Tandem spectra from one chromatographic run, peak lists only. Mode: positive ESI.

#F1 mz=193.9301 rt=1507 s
peakList = [(58.0661,11),(63.9643,6),(75.9094,7),(113.9636,7),(131.9746,9),(135.0442,34),(149.0601,16),(153.8935,5),(170.9147,13),(188.9243,100),(193.9300,34)]

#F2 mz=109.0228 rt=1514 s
peakList = [(67.0551,10),(67.9357,70),(81.0705,5),(85.9460,5),(86.0070,100),(95.0123,55)]

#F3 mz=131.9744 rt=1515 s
peakList = [(55.9353,5),(62.9300,9),(72.9379,9),(86.0973,5),(88.0049,24),(89.0024,6),(90.9039,100),(90.9484,5),(97.0100,32),(98.0078,14),(99.0038,10),(106.0153,10),(108.9140,12),(113.9639,5),(115.9643,9),(121.9666,16),(122.0197,13),(126.9245,20),(131.9742,6)]

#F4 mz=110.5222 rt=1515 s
peakList = [(87.0047,100),(88.0048,22),(90.9483,4),(96.0098,35),(97.0100,39),(106.0152,7)]

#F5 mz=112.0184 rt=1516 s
peakList = [(70.9427,100),(88.9530,91),(89.0026,43),(97.0100,6),(98.0077,79),(106.9634,63),(107.0128,17)]

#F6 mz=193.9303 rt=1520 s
peakList = [(70.0297,4),(73.9608,5),(131.9746,7),(132.9409,5),(135.0440,29),(149.0600,16),(170.9146,15),(170.9722,6),(188.9245,100),(193.9296,35)]

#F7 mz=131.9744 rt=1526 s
peakList = [(62.9299,16),(72.9380,7),(88.0050,20),(89.0024,4),(90.9039,100),(90.9485,5),(97.0101,44),(98.0077,14),(99.0036,13),(106.0155,8),(108.9141,10),(113.9642,4),(115.9644,6),(121.9667,18),(122.0194,23),(126.9248,20),(131.9743,8)]

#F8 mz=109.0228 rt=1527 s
peakList = [(67.0550,9),(67.9358,59),(81.0706,4),(86.0071,100),(95.0122,41),(103.9567,6)]

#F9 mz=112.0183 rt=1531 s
peakList = [(70.9427,84),(75.9088,4),(88.9530,100),(89.0025,46),(98.0078,83),(106.9634,54),(107.0129,15)]

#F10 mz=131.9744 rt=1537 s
peakList = [(55.9353,4),(62.9300,11),(72.9379,8),(86.0973,7),(88.0049,27),(89.0024,5),(90.9039,100),(90.9485,7),(97.0101,53),(98.0079,11),(99.0038,7),(100.0249,6),(106.0154,9),(108.9144,11),(113.9641,4),(115.9646,12),(121.9662,16),(122.0196,22),(126.9244,21),(131.9742,9)]

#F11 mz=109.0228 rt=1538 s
peakList = [(67.0551,14),(67.9358,56),(81.0706,5),(86.0071,100),(95.0122,41)]

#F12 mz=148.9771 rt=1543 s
peakList = [(65.0395,36),(69.9983,18),(105.0340,42),(121.0286,100),(121.0400,25)]

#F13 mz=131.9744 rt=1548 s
peakList = [(55.9355,6),(62.9301,12),(72.9379,7),(88.0050,21),(89.0026,10),(90.9039,100),(90.9484,7),(97.0101,42),(98.0078,16),(99.0040,13),(100.0248,6),(106.0155,10),(108.9145,14),(113.9639,5),(115.9647,11),(118.0354,4),(121.9664,15),(122.0196,21),(126.9246,18),(131.9745,5)]

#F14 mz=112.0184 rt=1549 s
peakList = [(70.9426,99),(88.9530,98),(89.0026,56),(97.0103,7),(98.0078,100),(106.9634,58),(107.0131,23)]

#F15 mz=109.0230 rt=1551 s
peakList = [(67.0551,11),(67.9357,52),(86.0070,100),(95.0122,29),(103.9562,4)]

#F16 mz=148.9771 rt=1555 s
peakList = [(93.0711,20),(105.0336,34),(121.0287,100),(131.9745,20)]

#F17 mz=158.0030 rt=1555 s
peakList = [(57.0709,5),(75.9104,5),(97.0082,44),(102.0918,18),(106.9924,13),(125.0027,100),(129.9792,6),(147.9894,6)]

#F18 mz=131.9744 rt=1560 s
peakList = [(62.9300,14),(72.9380,7),(88.0048,17),(89.0025,8),(90.9039,100),(90.9481,7),(97.0101,40),(98.0078,11),(99.0039,9),(106.0153,8),(108.9142,16),(108.9586,6),(115.9646,7),(121.9667,13),(122.0195,19),(126.9245,23)]

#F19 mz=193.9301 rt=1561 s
peakList = [(51.9787,5),(58.0661,11),(74.0813,6),(111.9309,7),(113.9641,9),(135.0440,38),(170.9140,7),(188.9247,100),(193.9304,29)]

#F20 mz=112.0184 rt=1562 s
peakList = [(70.9427,100),(88.9530,99),(89.0025,49),(97.0100,8),(98.0077,96),(106.9634,67),(107.0013,5),(107.0131,20)]

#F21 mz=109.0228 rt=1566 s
peakList = [(67.0552,13),(67.9358,62),(81.0708,6),(86.0070,100),(95.0122,45)]

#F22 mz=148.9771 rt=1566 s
peakList = [(62.0230,14),(105.0340,42),(121.0288,100),(121.0393,26),(131.0331,19),(144.0090,16)]

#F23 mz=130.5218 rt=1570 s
peakList = [(71.9302,22),(72.9379,10),(77.9993,5),(87.0046,100),(89.9070,7),(89.9406,6),(90.9483,8),(96.0097,29),(97.0081,34),(107.9509,23),(108.9589,6),(113.9639,35),(120.0239,6),(125.9611,67)]

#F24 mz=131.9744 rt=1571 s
peakList = [(62.9301,16),(72.9379,6),(86.0970,4),(88.0048,22),(89.0027,7),(90.9039,100),(90.9483,5),(97.0100,47),(98.0078,16),(99.0038,9),(100.0245,4),(106.0152,10),(108.9142,16),(108.9586,5),(113.9640,4),(115.9645,9),(121.9663,14),(122.0197,26),(126.9245,16)]

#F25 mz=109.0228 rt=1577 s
peakList = [(67.0551,19),(67.9358,72),(75.9085,4),(77.0019,5),(81.0708,5),(85.9461,6),(86.0071,100),(95.0122,45),(103.9564,7)]

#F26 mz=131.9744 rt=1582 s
peakList = [(62.9300,13),(72.9380,4),(88.0049,21),(89.0027,6),(90.9039,100),(90.9486,7),(97.0100,35),(98.0079,14),(99.0036,11),(100.0249,5),(108.9142,12),(115.9645,8),(121.9664,15),(122.0195,20),(126.9244,21),(131.9742,4)]

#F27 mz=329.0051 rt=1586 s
peakList = [(75.9074,7),(76.9972,5),(96.9958,12),(98.9847,100),(120.8857,7),(174.9924,11),(180.8087,6),(198.1782,6),(201.0126,6)]

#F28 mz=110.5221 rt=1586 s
peakList = [(87.0047,100),(88.0048,26),(90.9483,5),(96.0099,36),(97.0100,50),(106.0152,7)]

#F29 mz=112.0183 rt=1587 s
peakList = [(70.9426,81),(88.0046,5),(88.9530,93),(89.0026,44),(97.0099,9),(98.0078,100),(106.9635,55),(107.0014,5),(107.0128,13)]

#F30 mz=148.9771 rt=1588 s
peakList = [(50.0360,15),(54.9210,15),(75.0490,19),(105.0341,25),(107.0266,19),(121.0285,100),(122.9951,20)]

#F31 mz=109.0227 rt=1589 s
peakList = [(67.0550,12),(67.9358,78),(81.0704,5),(86.0070,100),(95.0122,40)]

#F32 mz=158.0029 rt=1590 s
peakList = [(97.0082,35),(102.0919,11),(106.9925,17),(125.0027,100)]

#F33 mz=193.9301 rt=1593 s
peakList = [(53.0010,6),(54.0619,5),(54.9255,5),(58.0661,10),(88.0519,7),(113.9641,7),(135.0441,45),(149.0594,9),(167.9688,10),(170.9145,16),(188.9245,100),(193.9301,38)]

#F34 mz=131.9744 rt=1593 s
peakList = [(62.9299,12),(86.0971,5),(88.0049,37),(89.0027,11),(90.9039,100),(90.9483,6),(97.0101,63),(98.0077,29),(99.0041,13),(100.0248,4),(106.0151,13),(108.9144,14),(108.9591,4),(113.9644,4),(115.9644,14),(121.9665,19),(122.0195,26),(126.9245,20),(131.9750,5)]

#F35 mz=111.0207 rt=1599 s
peakList = [(69.9346,5),(78.9951,9),(87.0047,13),(88.0049,50),(96.0102,7),(97.0101,100),(106.0152,16),(111.0211,14)]

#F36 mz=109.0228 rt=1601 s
peakList = [(67.0552,18),(67.9358,70),(75.9110,4),(81.0707,5),(86.0071,100),(95.0123,37)]

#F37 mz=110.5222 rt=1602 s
peakList = [(72.9379,4),(77.9995,5),(87.0047,100),(88.0048,26),(90.9483,4),(96.0099,41),(97.0101,48),(106.0154,7)]

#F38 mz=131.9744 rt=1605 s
peakList = [(62.9300,12),(72.9379,5),(88.0051,14),(89.0025,6),(90.9039,100),(90.9482,5),(97.0101,49),(98.0077,13),(99.0037,13),(100.0250,5),(106.0154,9),(107.0131,4),(108.9143,16),(113.9638,4),(115.9644,11),(121.9663,18),(122.0196,24),(126.9247,18),(131.9744,6)]

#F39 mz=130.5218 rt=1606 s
peakList = [(71.9302,9),(72.9381,5),(87.0047,100),(89.9405,5),(96.0099,36),(97.0081,15),(107.9510,13),(113.9640,32),(125.9612,37)]

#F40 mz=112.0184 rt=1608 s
peakList = [(70.9426,82),(79.9976,5),(88.0047,6),(88.9530,92),(89.0026,58),(98.0078,100),(106.9633,69),(107.0130,16)]

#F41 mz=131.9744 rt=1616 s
peakList = [(55.9354,4),(62.9300,20),(72.9380,6),(86.0972,4),(88.0051,26),(89.0026,7),(90.9039,100),(90.9483,8),(97.0101,54),(98.0077,21),(99.0039,20),(100.0247,5),(106.0151,9),(108.9146,15),(108.9587,7),(115.9643,10),(116.9722,5),(121.9666,22),(122.0194,31),(126.9252,15)]

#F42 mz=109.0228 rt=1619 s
peakList = [(67.0552,17),(67.9358,68),(70.9427,6),(81.0706,6),(86.0070,100),(95.0122,36),(103.9568,5)]

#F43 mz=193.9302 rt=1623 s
peakList = [(58.0659,18),(90.0724,9),(92.0747,7),(131.9744,12),(135.0440,42),(142.9775,12),(149.0600,25),(170.8415,10),(170.9141,17),(188.9243,100),(193.9302,38)]

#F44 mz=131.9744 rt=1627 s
peakList = [(55.9353,8),(62.9301,21),(72.9379,9),(86.0971,6),(88.0050,27),(89.0027,12),(90.9039,100),(90.9484,7),(97.0101,78),(98.0078,25),(99.0037,24),(100.0249,9),(106.0150,6),(107.0133,4),(108.9143,15),(113.9644,7),(115.9646,12),(116.9728,7),(121.9664,26),(122.0196,45),(126.9245,20),(131.9748,5)]

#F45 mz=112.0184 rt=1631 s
peakList = [(70.0411,5),(70.9427,97),(84.0565,5),(88.9531,96),(89.0026,61),(98.0079,100),(106.9635,56),(107.0016,5),(107.0128,28),(107.8930,5)]

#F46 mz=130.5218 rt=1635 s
peakList = [(71.9302,13),(72.9380,8),(87.0047,100),(89.9070,4),(89.9407,7),(90.9484,4),(96.0100,38),(97.0082,23),(107.9508,15),(113.9640,37),(125.9611,37)]

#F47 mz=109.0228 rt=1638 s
peakList = [(67.0551,17),(67.9358,69),(81.0706,7),(86.0070,100),(95.0123,44),(103.9564,4)]

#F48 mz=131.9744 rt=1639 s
peakList = [(55.9353,5),(62.9301,16),(72.9381,5),(86.0968,4),(88.0049,18),(89.0027,7),(90.9039,100),(90.9485,7),(97.0101,53),(98.0077,18),(99.0037,15),(100.0247,4),(106.0151,10),(108.9143,13),(108.9583,5),(113.9642,6),(115.9642,9),(121.9665,16),(122.0196,30),(126.9244,22)]

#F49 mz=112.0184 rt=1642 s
peakList = [(70.0409,7),(70.9427,81),(71.9411,5),(88.9531,82),(89.0026,55),(98.0078,100),(106.9633,47),(107.0015,6),(107.0128,21)]

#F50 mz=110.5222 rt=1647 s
peakList = [(78.9953,4),(87.0047,100),(88.0048,26),(90.9482,5),(96.0098,34),(97.0100,53),(106.0152,9)]

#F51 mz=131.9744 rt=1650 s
peakList = [(55.9353,4),(62.9300,14),(72.9379,4),(88.0049,22),(89.0025,6),(90.9039,100),(97.0101,51),(98.0077,16),(99.0038,13),(106.0151,7),(108.9142,19),(115.9643,8),(121.9666,20),(122.0195,28),(126.9246,24)]

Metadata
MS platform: Q Exactive
Sample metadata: run type: blank; method: iterative inclusion list acquisition
Data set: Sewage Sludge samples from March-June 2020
